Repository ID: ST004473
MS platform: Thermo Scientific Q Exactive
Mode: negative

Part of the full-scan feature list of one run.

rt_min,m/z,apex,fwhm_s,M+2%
2.97,311.912,7.1e4,10,-
2.97,204.015,6.8e4,6,-
2.97,171.056,5.7e4,6,-
2.97,149.024,5.6e4,13,-
2.97,195.033,5.5e4,6,-
2.97,199.805,4.3e4,2,-
2.97,141.046,3.7e4,6,-
2.98,312.909,2.9e5,9,41
2.98,130.957,2.1e5,8,-
2.98,74.024,1.0e5,9,-
2.98,130.015,7.8e4,7,-
2.98,242.104,7.2e4,6,-
2.98,224.068,4.8e4,7,-
2.99,98.967,3.8e5,12,-
2.99,173.004,2.2e5,9,-
2.99,152.884,1.6e5,10,-
2.99,225.026,5.1e4,7,-
3.00,220.971,7.0e4,10,-
3.00,154.881,5.5e4,8,-
3.00,133.014,4.8e4,8,-
3.01,150.887,1.8e5,10,-
3.01,211.931,9.3e4,10,-
3.01,175.001,7.3e4,10,-
3.01,166.837,5.8e4,9,-
3.01,134.945,5.4e4,7,-
3.01,132.868,4.1e4,18,-
3.01,222.950,3.8e4,7,-
3.02,250.982,4.0e5,10,-
3.02,209.934,2.6e5,10,-
3.02,162.842,2.3e5,8,-
3.02,164.839,2.0e5,9,-
3.02,252.979,1.4e5,10,-
3.02,270.798,7.4e4,9,-
3.02,166.835,7.3e4,8,-
3.02,164.838,6.9e4,9,-
3.02,212.929,5.3e4,10,-
3.02,263.097,4.8e4,23,-
3.02,233.924,4.1e4,14,-
3.02,212.839,3.7e4,8,-
3.03,194.906,3.4e5,19,-
3.03,268.801,1.2e5,7,-
3.03,288.909,1.1e5,13,-
3.03,113.024,8.3e4,26,-
3.03,293.029,6.5e4,9,-
3.03,94.030,6.1e4,65,-
3.03,130.135,3.7e4,12,-
3.04,123.902,9.0e4,26,-
3.04,182.930,7.1e4,6,-
3.04,266.804,6.9e4,9,-
3.05,74.962,1.6e5,32,-
3.05,209.949,9.2e4,7,-
3.05,236.953,5.7e4,19,-
3.05,217.003,4.0e4,15,-
3.07,286.912,3.1e5,11,-
3.07,254.882,2.8e5,14,-
3.07,232.925,2.7e5,15,-
3.07,196.994,1.2e5,23,-
3.07,157.997,1.1e5,9,-
3.07,189.861,7.4e4,11,-
3.07,95.010,6.0e4,9,-
3.07,195.906,4.4e4,16,-
3.07,191.859,4.4e4,6,-
3.07,287.912,3.8e4,13,-
3.07,125.899,3.7e4,22,-
3.08,235.954,3.5e5,18,-
3.08,252.884,2.9e5,13,-
3.08,142.020,1.2e5,19,-
3.08,294.931,4.3e4,15,-
3.08,116.035,4.3e4,59,-
3.08,332.860,3.9e4,13,-
3.08,330.862,3.9e4,12,-
3.09,166.984,1.4e5,21,-
3.09,227.087,7.4e4,22,-
3.09,296.929,4.9e4,13,-
3.10,134.918,3.9e4,15,-
3.11,116.973,2.4e5,22,-
3.11,167.066,1.7e5,24,-
3.11,113.022,1.3e5,17,-
3.11,117.075,9.1e4,26,-
3.11,74.024,9.0e4,16,-
3.11,158.127,7.3e4,5,-
3.11,94.951,7.1e4,12,-
3.11,149.055,7.1e4,31,-
3.11,132.921,5.0e4,13,-
3.11,313.931,4.5e4,13,-
3.11,130.040,4.4e4,15,-
3.11,80.894,3.9e4,18,-
3.12,118.970,8.9e4,23,-
3.12,125.900,4.5e4,21,-
3.13,130.061,9.0e4,20,-
3.13,76.959,6.3e4,25,-
3.13,142.996,4.5e4,19,-
3.14,118.041,1.2e5,83,-
3.14,120.017,7.0e4,39,-
3.14,118.952,4.2e4,22,-
3.14,88.978,3.8e4,18,-
3.15,157.998,2.8e5,9,-
3.15,158.123,1.6e5,5,-
3.15,130.034,4.2e4,47,-
3.15,200.889,4.0e4,19,-
3.16,278.001,6.4e4,18,-
3.16,100.986,5.6e4,19,-
3.17,132.057,4.6e4,4,-
3.17,120.057,3.8e4,17,-
3.19,172.958,4.0e5,24,-
3.19,179.038,3.8e5,47,-
3.19,108.996,2.7e5,23,-
3.19,198.892,5.7e4,15,-
3.19,130.135,4.1e4,24,-
3.20,154.948,2.6e5,28,-
3.20,241.073,7.4e4,26,-
3.20,121.014,4.9e4,34,-
3.21,156.991,1.2e5,22,-
3.21,156.965,5.9e4,17,-
3.21,232.979,5.3e4,22,-
3.22,181.009,8.1e4,14,-
3.22,138.876,8.0e4,7,-
3.22,169.017,7.5e4,21,-
3.22,180.926,5.5e4,12,-
3.22,114.936,4.5e4,8,-
3.22,195.089,4.3e4,21,-
3.22,173.957,4.0e4,23,-
3.25,95.980,2.4e5,48,-
3.25,95.010,7.6e4,15,-
3.25,158.038,4.4e4,10,-
3.25,72.009,4.1e4,99,-
3.26,157.053,1.5e5,6,-
3.27,96.977,1.8e5,42,-
3.27,176.984,5.0e4,25,-
3.29,190.087,1.8e5,15,-
3.30,157.053,1.8e5,2,-
3.30,82.041,4.0e4,33,-
3.30,85.974,3.8e4,12,-
3.31,163.040,3.1e5,22,-
3.31,86.025,7.2e4,14,-
3.31,94.951,6.5e4,12,-
3.31,72.993,4.6e4,40,-
3.31,96.985,5.0e4,34,-
3.32,74.024,7.4e4,2,-
3.32,122.025,6.3e4,28,-
3.33,132.045,1.2e5,47,-
3.33,169.041,6.5e4,34,-
3.34,159.000,1.1e5,12,-
3.36,156.046,1.2e5,24,-
3.36,82.030,1.1e5,80,-
3.36,97.041,4.8e4,8,-
3.36,130.113,4.0e4,25,-
3.36,299.202,3.8e4,10,-
3.36,124.052,3.7e4,13,-
3.37,144.100,2.0e5,9,-
3.37,74.024,6.9e4,34,-
3.38,157.053,2.0e5,16,-
3.38,114.936,3.7e4,14,-
3.39,145.042,5.2e4,19,-
3.39,177.075,3.8e4,15,-
3.40,361.065,7.5e4,15,-
3.40,188.018,6.0e4,24,-
3.41,188.952,4.9e4,10,-
3.42,176.072,2.7e5,24,-
3.43,159.058,2.6e5,26,-
3.43,169.077,9.1e4,27,-
3.43,283.416,6.4e4,8,-
3.43,297.280,4.3e4,41,-
3.43,309.280,3.6e4,45,-
3.44,218.082,8.7e4,22,-
3.44,215.083,6.4e4,21,-
3.45,91.030,6.4e4,13,-
3.45,107.036,6.4e4,3,-
3.45,200.047,5.3e4,40,-
3.45,180.067,5.3e4,30,-
3.45,105.046,5.2e4,46,-
3.45,120.057,3.9e4,4,-
3.45,225.140,3.7e4,22,-
3.46,131.070,2.9e5,25,-
3.46,248.998,1.1e5,12,-
3.46,311.296,8.5e4,43,-
3.46,257.240,8.3e4,5,-
3.46,442.333,6.6e4,16,-
3.47,144.101,1.8e5,12,-
3.47,211.036,6.9e4,18,-
3.49,282.252,2.3e5,42,-
3.49,95.010,6.5e4,21,-
3.49,116.080,3.7e4,82,-
3.50,279.233,3.3e5,23,-
3.50,285.271,1.1e5,18,-
3.50,120.045,7.4e4,22,-
3.50,406.168,7.3e4,29,-
3.50,283.417,6.8e4,15,-
3.50,447.134,6.4e4,11,-
3.52,267.233,1.7e5,40,-
3.52,270.252,7.2e4,39,-
3.53,87.003,4.1e4,18,-
3.54,164.035,3.2e5,14,-
3.55,269.249,3.9e5,39,-
3.55,92.051,1.5e5,12,-
3.55,255.363,1.3e5,13,-
3.55,414.302,8.5e4,10,-
3.55,316.880,4.0e4,32,-
3.56,94.005,1.9e5,131,-
3.56,190.051,3.8e4,21,-
3.57,94.951,5.7e4,15,-
3.58,314.130,6.6e4,26,-
3.58,397.333,4.1e4,19,-
3.59,315.254,8.9e4,16,-
3.60,264.008,1.6e5,12,-
3.61,144.101,1.0e5,7,-
3.61,165.041,7.1e4,17,-
3.61,137.987,6.7e4,26,-
3.63,329.153,7.8e4,11,-
3.63,311.912,5.9e4,39,-
3.63,369.301,4.2e4,20,-
3.63,388.878,3.9e4,41,-
3.64,255.102,1.2e5,10,-
3.64,239.202,1.1e5,23,-
3.64,313.909,5.7e4,38,-
3.67,183.066,1.0e5,38,-
3.67,236.105,9.6e4,12,-
3.67,221.155,8.3e4,18,-
3.68,118.030,1.4e5,32,-
3.68,294.179,8.6e4,14,-
3.68,300.968,5.0e4,40,-
3.68,90.035,4.7e4,16,-
3.69,157.997,4.1e5,9,-
3.69,249.052,3.4e5,17,-
3.69,136.017,3.9e4,65,-
3.70,158.125,3.7e5,5,-
3.70,312.909,2.3e5,38,-
3.70,225.186,1.1e5,27,-
3.70,314.906,9.6e4,38,-
3.70,118.005,4.7e4,50,-
3.70,119.035,3.8e4,3,-
3.71,248.973,1.8e5,83,-
3.71,383.317,4.4e4,17,-
3.71,277.181,4.2e4,16,-
3.71,87.003,3.8e4,10,-
3.72,219.175,3.4e5,51,-
3.72,106.041,3.4e5,5,-
3.72,107.036,4.1e4,2,-
3.77,158.124,3.6e5,13,-
3.78,181.077,7.1e4,12,-
3.79,157.053,8.1e4,11,-
3.80,228.205,1.9e5,24,-
3.80,259.921,4.7e4,38,-
3.80,143.008,3.9e4,15,-
3.81,158.126,1.8e5,3,-
3.82,276.932,1.0e5,40,-
3.82,459.327,3.7e4,31,-
3.83,181.018,9.5e4,39,-
3.83,105.979,8.3e4,18,-
3.83,213.015,7.4e4,36,-
3.83,331.919,6.9e4,25,-
3.83,153.031,5.1e4,14,-
3.83,341.270,5.0e4,19,-
3.83,197.097,3.8e4,50,-
3.84,213.186,1.8e5,21,-
3.84,200.174,1.5e5,17,-
3.84,121.944,1.5e5,65,-
3.84,339.327,4.8e4,21,-
3.84,339.927,4.7e4,17,-
3.84,313.079,4.2e4,23,-
3.84,395.390,3.8e4,24,-
3.84,149.969,3.7e4,14,-
3.85,179.035,1.3e5,25,-
3.85,401.088,8.7e4,15,-
3.85,298.247,4.7e4,18,-
3.85,397.352,4.5e4,19,-
3.85,357.938,4.1e4,16,-
3.85,215.052,3.7e4,35,-
3.86,239.060,1.1e5,27,-
3.86,191.108,8.8e4,45,-
3.86,158.956,6.0e4,38,-
3.86,145.051,3.9e4,46,-
3.86,183.041,3.7e4,12,-
3.87,157.998,2.2e5,5,-
3.87,145.087,8.6e4,16,-
3.87,255.104,4.6e4,7,-
3.87,94.951,3.7e4,8,-
3.88,241.073,1.5e5,5,-
3.88,214.109,1.1e5,13,-
3.88,115.007,1.0e5,44,-
3.89,119.947,4.0e5,66,-
3.90,162.056,1.9e5,17,-
3.90,134.025,1.2e5,31,-
3.90,182.046,1.1e5,7,-
3.91,81.046,1.5e5,26,-
3.91,136.048,6.1e4,22,-
3.91,683.584,5.6e4,37,-
3.92,158.125,2.1e5,8,-
3.92,121.041,5.7e4,21,-
3.93,186.104,1.3e5,95,-
3.93,205.160,9.4e4,31,-
3.93,160.954,6.1e4,45,-
3.93,337.312,4.4e4,21,-
3.94,258.921,2.8e5,37,-
3.94,165.041,1.3e5,19,-
3.94,223.029,1.1e5,28,-
3.94,367.358,8.9e4,23,-
3.94,257.925,7.7e4,29,-
3.94,328.109,5.1e4,11,-
3.94,512.269,5.0e4,13,-
3.94,168.030,5.0e4,64,-
3.94,381.374,4.0e4,41,-
3.95,159.056,3.8e5,17,-
3.95,167.061,3.8e5,9,-
3.95,396.349,1.5e5,26,-
3.95,329.923,8.4e4,27,-
3.95,107.050,7.9e4,21,-
3.96,330.919,3.6e5,26,-
3.96,297.244,2.4e5,19,-
3.96,332.916,1.4e5,26,-
3.96,141.011,8.0e4,35,-
3.96,276.978,7.6e4,28,-
3.96,143.061,7.1e4,23,-
3.96,391.289,6.5e4,17,-
3.96,196.025,5.1e4,26,-
3.96,249.088,5.1e4,9,-
3.96,337.206,4.4e4,15,-
3.97,185.155,1.5e5,15,-
3.97,100.946,8.4e4,18,-
3.97,87.003,4.1e4,17,-
3.98,187.098,1.1e5,19,-
3.98,108.046,5.9e4,17,-
3.98,161.036,5.1e4,21,-
3.98,95.976,5.1e4,14,-
3.98,152.002,4.1e4,14,-
3.99,173.004,1.6e5,4,-
3.99,132.082,1.4e5,13,-
3.99,203.083,1.2e5,12,-
3.99,353.201,6.2e4,16,-
3.99,213.964,4.5e4,14,-
3.99,133.992,4.4e4,19,-
3.99,140.986,4.0e4,19,-
4.00,116.929,3.9e5,18,-
4.00,98.949,2.8e5,20,-
4.00,293.180,1.8e5,18,-
4.00,181.992,8.4e4,16,-
4.00,191.980,7.7e4,8,-
4.00,108.022,7.4e4,20,-
4.00,135.945,7.1e4,8,-
4.00,279.164,7.0e4,19,-
4.00,295.228,6.9e4,15,-
4.00,199.007,6.4e4,20,-
4.00,147.012,5.9e4,16,-
4.00,300.114,5.6e4,5,-
4.00,241.039,5.2e4,7,-
4.00,463.284,4.0e4,6,-
4.01,269.212,4.1e5,10,-
4.01,166.051,3.2e5,6,-
4.01,393.278,2.5e5,7,34
4.01,327.077,2.1e5,10,-
4.01,421.227,1.7e5,20,-
4.01,365.247,1.7e5,7,54
4.01,84.009,1.4e5,11,-
4.01,110.976,1.3e5,17,-
4.01,309.175,1.2e5,18,-
4.01,248.080,1.1e5,9,-
4.01,248.034,7.1e4,8,-
4.01,99.008,6.7e4,37,-
4.01,329.153,5.5e4,6,-
4.01,201.103,5.2e4,5,-
4.01,117.929,5.2e4,15,-
4.01,124.984,5.0e4,6,-
4.01,150.056,4.8e4,13,-
4.01,185.028,4.2e4,16,-
4.01,321.211,4.1e4,24,-
4.01,141.046,4.0e4,24,-
4.04,333.092,4.0e5,5,-
4.04,217.062,3.6e5,5,-
4.04,173.072,2.5e5,6,-
4.04,116.004,2.0e5,55,-
4.04,136.040,1.4e5,10,-
4.04,97.965,1.4e5,9,-
4.04,118.001,1.3e5,58,-
4.04,369.069,9.9e4,5,-
4.04,144.035,9.8e4,6,-
4.04,205.075,9.1e4,5,-
4.04,372.304,8.6e4,8,-
4.04,200.093,7.7e4,5,-
4.04,291.210,7.7e4,4,-
4.04,319.241,7.0e4,4,-
4.04,289.102,6.4e4,5,-
4.04,131.071,6.0e4,22,-
4.04,158.028,5.6e4,5,-
4.04,146.032,5.3e4,11,-
4.04,167.035,4.9e4,24,-
4.04,212.129,4.6e4,5,-
4.04,157.999,4.4e4,12,-
4.04,170.051,4.3e4,11,-
4.04,99.962,4.0e4,5,-
4.04,189.067,3.9e4,13,-
4.04,253.145,3.9e4,6,-
4.06,146.061,3.9e5,6,-
4.06,254.023,3.8e5,4,-
4.06,255.055,3.5e5,7,-
4.06,162.020,2.6e5,7,-
4.06,93.035,2.6e5,9,-
4.06,233.003,1.9e5,6,-
4.06,229.044,1.8e5,6,-
4.06,165.019,1.5e5,8,-
4.06,409.093,1.3e5,6,-
